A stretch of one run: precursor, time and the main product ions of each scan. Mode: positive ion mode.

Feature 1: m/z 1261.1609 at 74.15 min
| m/z | rel. int. |
|---|---|
| 1243.2820 | 100 |
| 1244.3048 | 35 |
| 1224.9303 | 29 |
| 1202.5298 | 24 |
| 940.7141 | 16 |
| 1158.4841 | 15 |
| 587.9191 | 14 |
| 299.0865 | 13 |
| 1207.6809 | 13 |
| 815.7295 | 13 |
| 1233.3541 | 12 |
| 1097.1562 | 11 |
| 1121.3394 | 11 |
| 1183.1544 | 10 |
| 1089.2358 | 10 |
| 1226.6665 | 10 |
| 990.0436 | 10 |
| 493.4913 | 10 |
| 653.6194 | 9 |
| 1242.2219 | 9 |
| 980.0182 | 9 |
| 1146.6093 | 8 |
| 1145.2373 | 8 |
| 1130.7534 | 8 |
| 503.4310 | 8 |
| 1199.1488 | 8 |
| 628.5782 | 7 |
| 1204.2863 | 7 |

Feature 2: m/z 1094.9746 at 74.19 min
| m/z | rel. int. |
|---|---|
| 1078.1182 | 100 |
| 1077.0972 | 58 |
| 797.7897 | 20 |
| 799.8295 | 15 |
| 597.5989 | 13 |
| 773.8285 | 13 |
| 747.8286 | 13 |
| 821.8075 | 10 |
| 771.9707 | 9 |
| 748.6603 | 9 |
| 795.8904 | 7 |
| 1035.8593 | 7 |
| 765.6306 | 6 |
| 1033.0917 | 6 |
| 1076.4121 | 5 |
| 599.5957 | 5 |
| 994.1338 | 5 |
| 888.5238 | 5 |
| 506.3520 | 5 |
| 968.8090 | 5 |
| 576.7908 | 5 |
| 662.7571 | 5 |
| 940.0336 | 5 |
| 903.1238 | 5 |
| 703.5347 | 5 |
| 1018.8262 | 5 |
| 530.4387 | 4 |
| 743.8628 | 4 |

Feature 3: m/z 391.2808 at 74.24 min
| m/z | rel. int. |
|---|---|
| 279.0547 | 100 |
| 148.9258 | 85 |
| 113.0332 | 29 |
| 260.9443 | 20 |
| 373.2485 | 17 |
| 166.9704 | 15 |
| 71.0562 | 11 |
| 279.9755 | 4 |

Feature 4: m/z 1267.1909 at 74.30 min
| m/z | rel. int. |
|---|---|
| 1250.1672 | 100 |
| 1267.1914 | 59 |
| 1249.1898 | 48 |
| 1221.3000 | 12 |
| 394.4040 | 10 |
| 1054.7181 | 9 |
| 1206.3926 | 9 |
| 1209.0907 | 9 |
| 1123.3660 | 8 |
| 1248.2614 | 8 |
| 1218.1615 | 8 |
| 359.2478 | 8 |
| 1172.0620 | 8 |
| 552.7917 | 8 |
| 871.2415 | 8 |
| 694.3766 | 8 |
| 421.4516 | 7 |
| 754.5961 | 7 |
| 1001.8940 | 7 |
| 1207.1710 | 7 |
| 892.8643 | 7 |
| 593.2861 | 7 |
| 1251.0090 | 7 |
| 1081.6615 | 7 |
| 601.7850 | 6 |
| 1170.4203 | 6 |
| 825.3584 | 6 |
| 1098.9948 | 6 |

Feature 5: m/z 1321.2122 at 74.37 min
| m/z | rel. int. |
|---|---|
| 1303.2773 | 100 |
| 1259.3944 | 31 |
| 1285.1620 | 30 |
| 1302.4292 | 23 |
| 1261.1129 | 20 |
| 1260.1604 | 15 |
| 1286.2507 | 15 |
| 1287.5114 | 13 |
| 614.5862 | 12 |
| 1022.8729 | 11 |
| 1249.1364 | 11 |
| 738.6477 | 10 |
| 801.0579 | 9 |
| 965.8212 | 9 |
| 870.7710 | 8 |
| 942.8983 | 8 |
| 727.7395 | 8 |
| 1209.2391 | 8 |
| 960.7968 | 8 |
| 1247.4775 | 8 |
| 1263.2675 | 8 |
| 1218.2551 | 8 |
| 1264.7521 | 8 |
| 570.5670 | 7 |
| 1268.2244 | 7 |
| 1281.0308 | 7 |
| 685.7261 | 6 |
| 1055.9563 | 6 |

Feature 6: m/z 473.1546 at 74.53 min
| m/z | rel. int. |
|---|---|
| 195.0347 | 100 |
| 116.9672 | 32 |
| 237.0812 | 20 |
| 361.1532 | 11 |
| 417.2156 | 8 |
| 134.9774 | 5 |

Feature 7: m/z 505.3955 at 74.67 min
| m/z | rel. int. |
|---|---|
| 487.4431 | 100 |
| 488.3372 | 48 |
| 445.4327 | 16 |
| 470.2617 | 11 |
| 469.5493 | 9 |
| 431.2529 | 8 |
| 281.1947 | 8 |
| 446.4036 | 8 |
| 460.4838 | 8 |
| 430.2561 | 8 |
| 497.3474 | 7 |
| 461.4402 | 6 |
| 251.2182 | 6 |
| 447.3010 | 6 |
| 448.3492 | 5 |
| 283.0610 | 5 |
| 393.3029 | 5 |
| 333.1772 | 5 |
| 264.9566 | 4 |
| 489.3522 | 4 |
| 372.4298 | 4 |
| 284.0358 | 4 |

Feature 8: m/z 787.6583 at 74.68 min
| m/z | rel. int. |
|---|---|
| 184.0007 | 100 |
| 769.7175 | 23 |
| 185.0113 | 6 |

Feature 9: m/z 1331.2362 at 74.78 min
| m/z | rel. int. |
|---|---|
| 1314.1942 | 100 |
| 1313.3118 | 15 |
| 1053.9445 | 10 |
| 687.8574 | 9 |
| 823.8639 | 7 |
| 927.9370 | 7 |
| 1295.3733 | 7 |
| 531.5763 | 6 |
| 1163.8857 | 6 |
| 1189.9938 | 6 |
| 395.4050 | 6 |
| 674.0055 | 6 |
| 1110.0175 | 5 |
| 463.4862 | 5 |
| 1028.1306 | 5 |
| 1220.4155 | 5 |
| 1067.8007 | 5 |
| 815.9558 | 5 |
| 803.9215 | 5 |
| 957.8944 | 5 |
| 1090.1322 | 4 |
| 653.6372 | 4 |
| 1314.9076 | 4 |
| 613.6609 | 4 |
| 465.5674 | 4 |
| 379.2838 | 4 |

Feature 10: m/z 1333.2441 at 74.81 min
| m/z | rel. int. |
|---|---|
| 1316.1478 | 100 |
| 1273.2866 | 6 |
| 533.7667 | 5 |
| 1166.3153 | 4 |

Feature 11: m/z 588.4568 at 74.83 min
| m/z | rel. int. |
|---|---|
| 570.4097 | 100 |
| 142.0966 | 29 |
| 571.4472 | 29 |
| 528.4780 | 20 |
| 530.3787 | 12 |
| 552.2985 | 9 |
| 514.4896 | 8 |
| 512.5629 | 7 |
| 450.3986 | 7 |
| 558.1300 | 7 |
| 560.2910 | 7 |
| 516.4428 | 6 |
| 558.9203 | 6 |
| 553.5484 | 6 |
| 156.1891 | 6 |
| 494.1379 | 5 |
| 529.5761 | 5 |
| 471.3178 | 5 |
| 308.2437 | 5 |
| 554.4752 | 4 |
| 531.3568 | 4 |

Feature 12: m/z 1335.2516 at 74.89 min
| m/z | rel. int. |
|---|---|
| 1318.2771 | 100 |
| 1317.4419 | 44 |
| 1247.8114 | 19 |
| 1275.1136 | 17 |
| 1316.5674 | 11 |
| 1299.2688 | 11 |
| 1236.1814 | 10 |
| 1094.8190 | 9 |
| 533.5813 | 8 |
| 669.8860 | 8 |
| 337.2816 | 8 |
| 1120.0793 | 8 |
| 715.3173 | 8 |
| 1123.1665 | 8 |
| 1258.1835 | 7 |
| 1179.8540 | 7 |
| 1257.2810 | 7 |
| 687.9352 | 7 |
| 464.4984 | 7 |
| 1066.0032 | 7 |
| 999.0635 | 7 |
| 981.7448 | 7 |
| 603.7414 | 7 |
| 750.6428 | 7 |
| 559.8938 | 7 |
| 616.6392 | 7 |
| 586.9861 | 6 |
| 575.8571 | 6 |

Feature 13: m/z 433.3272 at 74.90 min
| m/z | rel. int. |
|---|---|
| 289.1326 | 100 |
| 275.1356 | 92 |
| 320.9149 | 64 |
| 127.0807 | 62 |
| 141.0867 | 60 |
| 322.8615 | 56 |
| 415.3404 | 33 |
| 293.1762 | 30 |
| 307.1585 | 25 |
| 149.0466 | 20 |
| 416.2346 | 10 |
| 318.9303 | 8 |
| 288.3406 | 8 |
| 209.0042 | 6 |
| 210.9359 | 6 |
| 239.1664 | 5 |
| 374.2990 | 4 |
| 357.3082 | 4 |

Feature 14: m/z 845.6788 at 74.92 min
| m/z | rel. int. |
|---|---|
| 184.0220 | 100 |
| 827.7081 | 24 |
| 828.8143 | 17 |
| 184.9939 | 16 |
| 548.4468 | 5 |
| 573.6180 | 4 |

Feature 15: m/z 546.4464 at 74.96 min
| m/z | rel. int. |
|---|---|
| 447.3123 | 100 |
| 529.3488 | 54 |
| 528.3295 | 36 |
| 546.4527 | 27 |
| 156.0653 | 15 |
| 488.4117 | 6 |
| 448.0836 | 6 |
| 511.3028 | 5 |
| 487.3008 | 5 |
| 470.5486 | 5 |
| 537.7403 | 4 |
| 486.4094 | 4 |

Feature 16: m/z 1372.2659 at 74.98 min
| m/z | rel. int. |
|---|---|
| 1355.3854 | 100 |
| 1354.6348 | 65 |
| 1356.0728 | 52 |
| 1290.7495 | 33 |
| 621.4379 | 30 |
| 1325.4657 | 28 |
| 1082.1289 | 27 |
| 1330.3472 | 24 |
| 1285.8898 | 22 |
| 1232.3894 | 19 |
| 717.8793 | 19 |
| 1336.3269 | 19 |
| 459.4969 | 19 |
| 1176.0305 | 17 |
| 916.6539 | 15 |
| 1316.3939 | 14 |
| 1322.2648 | 13 |
| 1356.7156 | 12 |
| 1311.2211 | 11 |
| 812.9517 | 11 |
| 1315.4474 | 11 |
| 1369.4420 | 11 |
| 1332.1896 | 10 |
| 1202.8175 | 9 |
| 1020.3217 | 9 |
| 1101.0819 | 7 |
| 1167.8580 | 7 |
| 1278.0242 | 7 |

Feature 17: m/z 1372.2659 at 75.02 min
| m/z | rel. int. |
|---|---|
| 1354.2039 | 100 |
| 1119.8312 | 17 |
| 1203.9180 | 15 |
| 1163.9133 | 15 |
| 1335.7690 | 15 |
| 1078.3295 | 14 |
| 1114.0416 | 11 |
| 1314.5056 | 11 |
| 1288.9615 | 11 |
| 1302.8965 | 9 |
| 1172.9255 | 9 |
| 1292.5814 | 8 |
| 1330.4513 | 8 |
| 624.3427 | 8 |
| 769.5594 | 7 |
| 856.7538 | 7 |
| 917.0513 | 7 |
| 881.8782 | 7 |
| 1337.3590 | 6 |
| 655.3305 | 6 |
| 1187.9578 | 6 |
| 1355.6888 | 6 |
| 1312.5021 | 5 |
| 1316.4937 | 5 |
| 1204.7080 | 5 |
| 544.8098 | 5 |
| 1046.5450 | 5 |
| 1031.9279 | 4 |

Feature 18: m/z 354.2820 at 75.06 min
| m/z | rel. int. |
|---|---|
| 103.0166 | 100 |
| 175.0110 | 63 |
| 337.1814 | 30 |
| 336.3330 | 9 |

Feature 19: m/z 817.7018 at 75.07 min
| m/z | rel. int. |
|---|---|
| 184.0307 | 100 |
| 799.7401 | 22 |
| 184.9987 | 17 |
| 186.0732 | 4 |

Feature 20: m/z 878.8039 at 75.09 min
| m/z | rel. int. |
|---|---|
| 605.5757 | 100 |
| 577.5563 | 95 |
| 579.5560 | 92 |
| 578.5344 | 30 |
| 604.5653 | 23 |
| 861.8848 | 15 |
| 603.5596 | 6 |
| 576.5530 | 6 |
| 580.5175 | 6 |
| 581.5500 | 4 |

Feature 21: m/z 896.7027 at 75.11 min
| m/z | rel. int. |
|---|---|
| 879.7491 | 100 |
| 599.4698 | 49 |
| 184.0129 | 27 |
| 551.4591 | 23 |
| 601.4877 | 12 |
| 597.5493 | 9 |
| 623.5165 | 9 |
| 575.5819 | 8 |
| 878.7312 | 7 |
| 861.8201 | 5 |
| 577.5853 | 5 |

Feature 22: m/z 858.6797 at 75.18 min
| m/z | rel. int. |
|---|---|
| 183.9651 | 100 |
| 840.7783 | 22 |
| 602.5831 | 14 |
| 196.0918 | 11 |
| 717.7345 | 10 |
| 601.5592 | 8 |
| 799.6464 | 5 |
| 841.8097 | 5 |
| 689.7341 | 4 |
| 578.5560 | 4 |

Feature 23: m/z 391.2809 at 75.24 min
| m/z | rel. int. |
|---|---|
| 148.9746 | 100 |
| 279.0682 | 99 |
| 113.0345 | 35 |
| 166.9407 | 24 |
| 261.1882 | 20 |
| 373.3015 | 18 |
| 355.2584 | 4 |

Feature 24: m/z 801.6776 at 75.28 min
| m/z | rel. int. |
|---|---|
| 184.0366 | 100 |
| 783.7883 | 30 |

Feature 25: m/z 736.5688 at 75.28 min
| m/z | rel. int. |
|---|---|
| 184.0719 | 100 |
| 185.0754 | 25 |
| 186.0761 | 10 |
| 124.9989 | 7 |

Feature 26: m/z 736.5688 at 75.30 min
| m/z | rel. int. |
|---|---|
| 183.9528 | 100 |
| 184.9080 | 29 |
| 186.0583 | 13 |
| 718.4878 | 13 |
| 663.5558 | 6 |

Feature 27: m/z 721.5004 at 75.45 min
| m/z | rel. int. |
|---|---|
| 184.0657 | 100 |
| 703.7745 | 63 |
| 661.5646 | 16 |
| 184.9570 | 12 |
| 704.7118 | 12 |
| 702.9891 | 10 |
| 694.4310 | 10 |
| 497.4025 | 9 |
| 483.4429 | 9 |
| 663.4189 | 9 |
| 597.6201 | 9 |
| 685.5648 | 9 |
| 537.5791 | 7 |
| 665.4392 | 7 |
| 580.6985 | 7 |
| 645.4884 | 7 |
| 633.4767 | 7 |
| 552.5630 | 6 |
| 630.6226 | 5 |
| 479.3522 | 5 |
| 239.2920 | 5 |
| 595.2758 | 5 |
| 657.8998 | 5 |
| 186.1335 | 5 |
| 667.6796 | 5 |
| 493.4083 | 4 |
| 532.6891 | 4 |

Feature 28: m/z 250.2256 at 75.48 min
| m/z | rel. int. |
|---|---|
| 138.1353 | 100 |
| 178.1407 | 51 |
| 193.1580 | 46 |
| 190.0929 | 33 |
| 153.0968 | 24 |
| 179.1321 | 21 |
| 140.1019 | 13 |
| 232.2406 | 11 |
| 233.2874 | 8 |

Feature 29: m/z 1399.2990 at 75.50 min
| m/z | rel. int. |
|---|---|
| 1383.2526 | 100 |
| 1384.4219 | 9 |
| 1382.3333 | 8 |
| 1159.2291 | 7 |
| 1313.1937 | 7 |
| 1227.2120 | 6 |
| 573.5331 | 5 |
| 471.2712 | 5 |
| 1303.7585 | 4 |
| 1043.0492 | 4 |
| 679.6332 | 4 |
| 464.3051 | 4 |
| 756.6074 | 4 |
| 713.6851 | 4 |
| 1164.9603 | 4 |

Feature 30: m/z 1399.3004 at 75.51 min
| m/z | rel. int. |
|---|---|
| 1382.3639 | 100 |
| 885.9730 | 17 |
| 1158.0471 | 9 |
| 627.6459 | 9 |
| 1381.3844 | 8 |
| 1146.9087 | 8 |
| 753.6614 | 8 |
| 741.8358 | 7 |
| 625.6530 | 7 |
| 667.6398 | 7 |
| 707.9166 | 7 |
| 421.3882 | 7 |
| 1212.2563 | 6 |
| 1226.0820 | 6 |
| 917.9675 | 6 |
| 409.2789 | 6 |
| 529.5880 | 6 |
| 577.6360 | 6 |
| 959.9335 | 5 |
| 441.4820 | 5 |
| 1164.3593 | 5 |
| 463.4033 | 5 |
| 1232.2048 | 5 |
| 779.8599 | 5 |
| 721.7591 | 5 |
| 1096.1418 | 5 |
| 1090.0806 | 5 |
| 415.5057 | 5 |

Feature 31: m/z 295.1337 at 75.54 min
| m/z | rel. int. |
|---|---|
| 277.2422 | 100 |
| 237.0479 | 48 |
| 238.1194 | 35 |
| 235.0271 | 21 |
| 252.2133 | 19 |
| 278.1741 | 19 |
| 223.1742 | 13 |
| 222.1992 | 11 |
| 251.1981 | 11 |
| 164.1107 | 9 |
| 249.0991 | 8 |
| 212.0694 | 8 |
| 259.2471 | 8 |
| 123.0141 | 8 |
| 253.0930 | 6 |
| 155.0720 | 6 |
| 217.1018 | 6 |
| 236.1173 | 6 |
| 165.0783 | 5 |
| 195.0161 | 5 |
| 193.1433 | 5 |
| 139.0970 | 5 |
| 180.1779 | 5 |
| 156.0618 | 4 |
| 239.1496 | 4 |

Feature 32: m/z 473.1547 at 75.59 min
| m/z | rel. int. |
|---|---|
| 195.0345 | 100 |
| 237.0812 | 38 |
| 116.9672 | 19 |
| 417.2165 | 14 |
| 361.1536 | 9 |
| 103.0745 | 6 |

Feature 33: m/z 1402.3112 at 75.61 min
| m/z | rel. int. |
|---|---|
| 1385.4313 | 100 |
| 1384.5355 | 30 |
| 1340.4412 | 14 |
| 1383.5118 | 14 |
| 1105.3029 | 10 |
| 779.7910 | 9 |
| 989.0431 | 8 |
| 523.6212 | 8 |
| 1301.4767 | 7 |
| 602.8075 | 7 |
| 1057.0814 | 7 |
| 1134.1613 | 6 |
| 900.1885 | 6 |
| 692.5356 | 6 |
| 1329.0385 | 5 |
| 970.0043 | 5 |
| 1345.4323 | 5 |
| 551.5296 | 5 |
| 1053.8997 | 5 |
| 1360.0186 | 5 |
| 1023.8156 | 5 |
| 507.5931 | 4 |
| 393.4290 | 4 |
| 1193.1543 | 4 |
| 825.6198 | 4 |
| 689.0383 | 4 |
| 766.6508 | 4 |
| 556.7519 | 4 |

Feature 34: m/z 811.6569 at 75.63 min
| m/z | rel. int. |
|---|---|
| 184.0321 | 100 |
| 793.6702 | 23 |
| 753.6592 | 9 |
| 752.6442 | 8 |
| 184.9943 | 6 |
| 794.6637 | 6 |
| 538.6107 | 5 |

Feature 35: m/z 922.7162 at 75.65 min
| m/z | rel. int. |
|---|---|
| 905.8408 | 100 |
| 577.5245 | 85 |
| 649.6218 | 28 |
| 625.5327 | 24 |
| 575.6727 | 23 |
| 601.6010 | 20 |
| 607.6688 | 18 |
| 621.6422 | 18 |
| 904.8815 | 16 |
| 887.7097 | 15 |
| 603.6091 | 12 |
| 623.5861 | 12 |
| 837.7675 | 10 |
| 648.7502 | 7 |
| 906.8380 | 7 |
| 576.6782 | 6 |
| 627.5968 | 6 |
| 593.6544 | 5 |
| 864.6965 | 5 |
| 863.7225 | 5 |
| 339.3318 | 4 |

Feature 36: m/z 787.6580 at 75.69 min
| m/z | rel. int. |
|---|---|
| 183.9993 | 100 |
| 769.6625 | 21 |
| 184.9743 | 5 |

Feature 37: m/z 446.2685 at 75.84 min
| m/z | rel. int. |
|---|---|
| 430.1342 | 100 |
| 428.2566 | 50 |
| 429.2050 | 34 |
| 100.1167 | 24 |
| 386.2345 | 12 |
| 388.2627 | 8 |
| 411.1793 | 8 |
| 431.0793 | 7 |
| 342.0370 | 7 |
| 389.4605 | 6 |
| 369.2537 | 6 |
| 295.3021 | 5 |
| 313.0753 | 5 |
| 142.0310 | 5 |
| 289.1975 | 5 |

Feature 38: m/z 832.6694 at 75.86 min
| m/z | rel. int. |
|---|---|
| 184.0046 | 100 |
| 355.0838 | 15 |
| 773.5454 | 15 |
| 814.6602 | 12 |
| 691.6848 | 8 |
| 815.6968 | 8 |
| 185.0164 | 5 |
| 281.1071 | 5 |
| 774.7091 | 4 |

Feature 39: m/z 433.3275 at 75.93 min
| m/z | rel. int. |
|---|---|
| 98.9836 | 100 |
| 149.0222 | 39 |
| 210.9482 | 18 |
| 208.9512 | 10 |
| 433.3318 | 5 |

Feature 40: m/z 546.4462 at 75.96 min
| m/z | rel. int. |
|---|---|
| 447.2785 | 100 |
| 529.3228 | 44 |
| 528.3155 | 43 |
| 156.0453 | 10 |
| 488.3648 | 7 |
| 486.2073 | 7 |
| 487.1246 | 5 |
| 210.2398 | 5 |
| 535.3065 | 5 |
| 310.1969 | 5 |
| 489.2795 | 4 |

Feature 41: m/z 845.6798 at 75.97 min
| m/z | rel. int. |
|---|---|
| 183.9379 | 100 |
| 827.7262 | 20 |
| 184.9551 | 19 |
| 828.8053 | 10 |

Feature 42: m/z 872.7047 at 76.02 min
| m/z | rel. int. |
|---|---|
| 855.7543 | 100 |
| 575.5414 | 59 |
| 599.5276 | 46 |
| 573.4877 | 24 |
| 183.9946 | 21 |
| 601.5197 | 19 |
| 577.5657 | 10 |
| 837.8386 | 9 |
| 185.0723 | 5 |

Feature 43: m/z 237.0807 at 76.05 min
| m/z | rel. int. |
|---|---|
| 196.0377 | 100 |
| 116.9672 | 71 |
| 195.0344 | 59 |
| 117.9705 | 30 |
| 178.1205 | 10 |
| 134.9771 | 5 |

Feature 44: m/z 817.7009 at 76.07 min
| m/z | rel. int. |
|---|---|
| 183.9686 | 100 |
| 799.7026 | 19 |
| 184.9812 | 12 |
| 185.9880 | 5 |

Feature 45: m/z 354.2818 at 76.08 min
| m/z | rel. int. |
|---|---|
| 103.0587 | 100 |
| 175.0752 | 64 |
| 337.2079 | 27 |
| 336.3800 | 6 |

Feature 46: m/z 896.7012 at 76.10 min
| m/z | rel. int. |
|---|---|
| 879.7428 | 100 |
| 599.4858 | 57 |
| 184.0165 | 37 |
| 551.4732 | 19 |
| 597.4613 | 17 |
| 601.5009 | 11 |
| 878.7600 | 9 |
| 575.5188 | 8 |
| 623.4968 | 8 |
| 861.8022 | 6 |
| 577.5717 | 6 |

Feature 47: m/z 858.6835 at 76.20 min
| m/z | rel. int. |
|---|---|
| 184.0058 | 100 |
| 196.1453 | 14 |
| 840.8325 | 12 |
| 799.5126 | 8 |
| 717.6451 | 8 |
| 602.4620 | 6 |
| 601.6159 | 6 |
| 841.7677 | 5 |
| 840.1931 | 5 |

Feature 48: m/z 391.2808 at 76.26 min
| m/z | rel. int. |
|---|---|
| 279.1286 | 100 |
| 148.9823 | 92 |
| 113.0976 | 28 |
| 261.1622 | 19 |
| 166.9881 | 18 |
| 373.3341 | 14 |
| 71.0741 | 12 |
| 374.2603 | 4 |

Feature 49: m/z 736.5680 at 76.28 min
| m/z | rel. int. |
|---|---|
| 184.0721 | 100 |
| 185.0756 | 26 |
| 186.0762 | 11 |

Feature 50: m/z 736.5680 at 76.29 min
| m/z | rel. int. |
|---|---|
| 183.9981 | 100 |
| 184.9861 | 32 |
| 185.9767 | 11 |
| 718.6101 | 11 |
| 663.5323 | 6 |
| 719.5050 | 4 |

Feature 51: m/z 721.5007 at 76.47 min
| m/z | rel. int. |
|---|---|
| 184.0562 | 100 |
| 703.4961 | 32 |
| 704.5565 | 17 |
| 185.0827 | 17 |
| 580.7097 | 10 |
| 597.6369 | 10 |
| 661.6521 | 9 |
| 537.5391 | 9 |
| 633.6138 | 7 |
| 623.5820 | 7 |
| 665.8567 | 6 |
| 645.4844 | 6 |
| 647.6321 | 5 |
| 551.5375 | 5 |
| 603.5898 | 5 |
| 663.4921 | 5 |
| 497.4724 | 4 |
| 525.5832 | 4 |
| 662.4525 | 4 |

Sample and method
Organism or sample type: Mus musculus
Material: lung
Method: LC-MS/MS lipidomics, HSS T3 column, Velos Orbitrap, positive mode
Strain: C57BL/6J
Data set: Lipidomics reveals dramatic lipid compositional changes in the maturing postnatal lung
